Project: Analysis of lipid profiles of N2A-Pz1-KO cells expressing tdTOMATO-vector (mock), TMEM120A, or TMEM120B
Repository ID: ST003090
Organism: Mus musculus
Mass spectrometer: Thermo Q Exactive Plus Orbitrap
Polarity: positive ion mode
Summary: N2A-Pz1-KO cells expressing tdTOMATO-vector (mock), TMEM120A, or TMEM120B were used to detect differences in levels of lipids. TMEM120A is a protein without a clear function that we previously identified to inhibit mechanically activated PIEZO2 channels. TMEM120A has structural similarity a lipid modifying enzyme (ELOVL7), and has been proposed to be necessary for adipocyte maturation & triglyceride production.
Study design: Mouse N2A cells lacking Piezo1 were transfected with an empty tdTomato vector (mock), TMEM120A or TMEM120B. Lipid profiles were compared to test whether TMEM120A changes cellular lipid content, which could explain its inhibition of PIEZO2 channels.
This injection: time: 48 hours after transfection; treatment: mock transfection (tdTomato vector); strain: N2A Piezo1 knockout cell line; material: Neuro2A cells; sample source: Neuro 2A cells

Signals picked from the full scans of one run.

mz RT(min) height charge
610.4433 11.96 7.6e4 1
785.5120 11.97 1.6e5 -
1195.2193 11.97 1.1e5 -
477.3931 11.97 1.1e5 -
588.3542 11.98 6.1e5 2
462.4145 11.98 1.0e5 -
650.4746 11.99 3.8e5 1
1175.7012 11.99 2.5e5 1
508.4566 11.99 2.1e5 -
599.3451 11.99 2.0e5 2
351.3253 11.99 1.7e5 1
579.3484 11.99 9.2e4 -
861.3845 12.00 5.9e5 -
862.6237 12.00 5.5e5 1
381.3356 12.00 1.5e5 1
792.5740 12.00 1.2e5 1
387.3615 12.00 1.1e5 -
503.3699 12.00 1.0e5 -
365.2446 12.01 2.7e5 -
628.4304 12.01 1.8e5 1
343.2627 12.01 1.8e5 -
411.3246 12.01 1.7e5 -
700.5712 12.01 1.4e5 1
578.8678 12.01 9.8e4 -
479.3150 12.01 8.3e4 -
353.2808 12.01 8.2e4 -
434.3834 12.02 5.6e5 1
589.3574 12.02 1.8e5 -
327.3252 12.02 1.6e5 1
588.4251 12.02 7.3e4 -
439.3388 12.03 3.6e5 1
875.4001 12.03 3.1e5 1
388.3585 12.03 2.6e5 1
862.3879 12.03 2.4e5 1
376.3778 12.03 1.9e5 1
449.3210 12.03 8.1e4 -
347.3425 12.04 2.4e5 -
383.2914 12.04 2.3e5 -
411.3826 12.04 1.9e5 1
405.3677 12.04 1.1e5 -
376.3203 12.04 1.1e5 -
406.3692 12.04 1.0e5 -
451.3751 12.04 8.3e4 -
366.2479 12.04 7.9e4 -
884.5423 12.04 7.7e4 -
711.6463 12.04 5.9e5 1
348.3255 12.04 5.9e5 1
607.4520 12.04 3.5e5 1
538.3862 12.04 1.7e5 1
388.3205 12.04 1.4e5 1
720.4797 12.04 8.0e4 -
750.5638 12.05 1.2e5 -
528.5345 12.05 1.1e5 1
847.3688 12.05 9.1e4 -
673.5270 12.06 1.5e5 -
743.4821 12.06 1.1e5 -
384.2949 12.06 8.6e4 -
658.5029 12.06 7.7e4 -
525.5348 12.07 1.9e5 1
691.9108 12.07 1.4e5 2
552.1961 12.07 1.2e5 -
776.5789 12.09 4.7e5 -
341.2445 12.10 5.4e5 1
580.5292 12.10 3.4e5 1
738.5632 12.10 1.9e5 -
494.5652 12.11 3.5e5 -
383.3301 12.11 2.6e5 1
364.3204 12.11 1.2e5 -
566.4409 12.11 7.2e4 -
777.5824 12.12 2.3e5 1
594.5448 12.12 1.6e5 1
538.4824 12.12 1.5e5 -
874.5427 12.12 9.3e4 -
818.5899 12.13 9.0e4 -
739.5667 12.13 8.7e4 -
704.6518 12.14 2.8e5 1
313.2925 12.14 2.3e5 -
393.3331 12.14 2.2e5 -
311.2576 12.14 1.4e5 -
586.3836 12.14 9.6e4 -
766.5491 12.14 8.5e4 -
398.3734 12.15 2.3e5 -
487.4827 12.15 2.3e5 1
395.3665 12.15 8.8e4 -
636.4591 12.15 8.7e4 -
501.4985 12.15 8.4e4 -
389.3811 12.15 7.5e4 -
425.4458 12.16 6.2e5 1
411.4302 12.16 2.0e5 -
592.4564 12.16 1.5e5 1
495.5686 12.16 1.3e5 -
439.4615 12.16 1.2e5 1
395.3512 12.16 9.9e4 -
814.5413 12.16 9.5e4 1
597.4117 12.16 9.4e4 -
780.5741 12.16 9.2e4 -
574.5187 12.16 8.6e4 -
315.3081 12.16 7.6e4 -
564.4017 12.17 4.3e5 1
382.3673 12.17 2.8e5 -
532.4718 12.17 9.4e4 -
542.5332 12.17 8.8e4 -
397.4146 12.17 1.3e5 -
370.3673 12.17 1.2e5 -
461.3982 12.18 4.5e5 1
317.2446 12.18 3.8e5 1
388.3778 12.18 2.8e5 -
405.2993 12.18 1.8e5 -
445.4358 12.18 1.7e5 -
371.3512 12.18 1.7e5 -
386.3622 12.18 1.3e5 -
791.4799 12.18 1.0e5 -
443.3876 12.18 9.5e4 -
313.3288 12.19 6.3e5 1
393.3139 12.19 2.9e5 1
541.5296 12.19 2.5e5 -
819.3376 12.19 2.4e5 -
376.2970 12.19 1.6e5 -
729.5056 12.19 1.4e5 1
798.5610 12.19 1.1e5 1
470.3833 12.19 7.6e4 -
685.9104 12.19 7.2e4 2
796.2617 12.20 5.7e5 1
422.3597 12.20 4.8e5 1
515.4065 12.20 1.7e5 -
355.3678 12.20 8.7e4 -
788.5429 12.20 7.6e4 -
369.3833 12.21 5.9e5 1
744.5139 12.21 5.3e5 1
504.4405 12.21 4.2e5 1
314.3048 12.21 3.5e5 -
747.5161 12.21 3.0e5 1
697.6571 12.21 2.9e5 1
769.4979 12.21 2.7e5 1
357.3835 12.21 2.3e5 1
876.2894 12.21 2.1e5 1
752.5061 12.21 2.0e5 1
337.1043 12.21 1.9e5 -
396.3943 12.21 1.4e5 -
352.3205 12.21 1.4e5 -
649.6598 12.21 1.0e5 1
817.5465 12.21 8.0e4 -
409.3282 12.22 1.9e5 -
387.3462 12.22 1.4e5 -
546.4068 12.22 7.8e4 -
786.5255 12.22 7.7e4 -
760.5462 12.22 7.2e4 -
321.3147 12.23 2.3e5 1
330.2456 12.23 1.7e5 -
812.5416 12.23 1.3e5 1
810.5117 12.23 1.3e5 1
393.3695 12.23 1.2e5 -
334.3076 12.23 6.3e5 1
676.4902 12.23 4.9e5 -
676.6787 12.23 4.6e5 1
375.1560 12.23 3.0e5 -
854.5376 12.23 2.6e5 1
404.3728 12.23 1.9e5 -
509.3959 12.23 1.7e5 1
928.5745 12.23 1.4e5 1
712.5119 12.23 1.2e5 -
523.2991 12.23 1.0e5 -
385.3307 12.23 9.2e4 -
776.5428 12.23 8.1e4 -
661.5269 12.23 7.9e4 -
304.2605 12.23 7.6e4 -
476.3282 12.23 7.4e4 -
366.3052 12.24 9.7e4 -
385.4057 12.24 7.9e4 -
454.4613 12.24 7.3e4 -
840.5591 12.25 1.2e5 -
698.4722 12.25 1.0e5 1
531.4445 12.26 2.2e5 -
677.4936 12.26 1.9e5 1
367.3564 12.26 1.6e5 -
340.3562 12.26 1.3e5 -
355.3202 12.26 1.2e5 -
385.3458 12.26 1.1e5 -
577.4863 12.26 1.0e5 -
774.5631 12.26 1.0e5 1
858.2780 12.26 9.3e4 -
363.2861 12.26 9.1e4 -
620.4877 12.26 7.6e4 -
365.3020 12.27 3.8e5 -
365.1353 12.27 2.1e5 -
437.2868 12.27 1.3e5 -
778.5222 12.27 1.3e5 -
384.3829 12.27 1.0e5 -
802.6520 12.27 7.2e4 -
826.5427 12.28 2.5e5 1
770.5294 12.28 2.1e5 1
390.3208 12.28 1.3e5 -
411.2451 12.28 1.2e5 -
376.1595 12.28 8.5e4 -
800.5789 12.28 7.6e4 -
898.2711 12.28 7.6e4 -
576.4828 12.29 2.4e5 -
383.3150 12.29 2.3e5 1
345.2783 12.29 2.0e5 1
758.2846 12.29 2.0e5 1
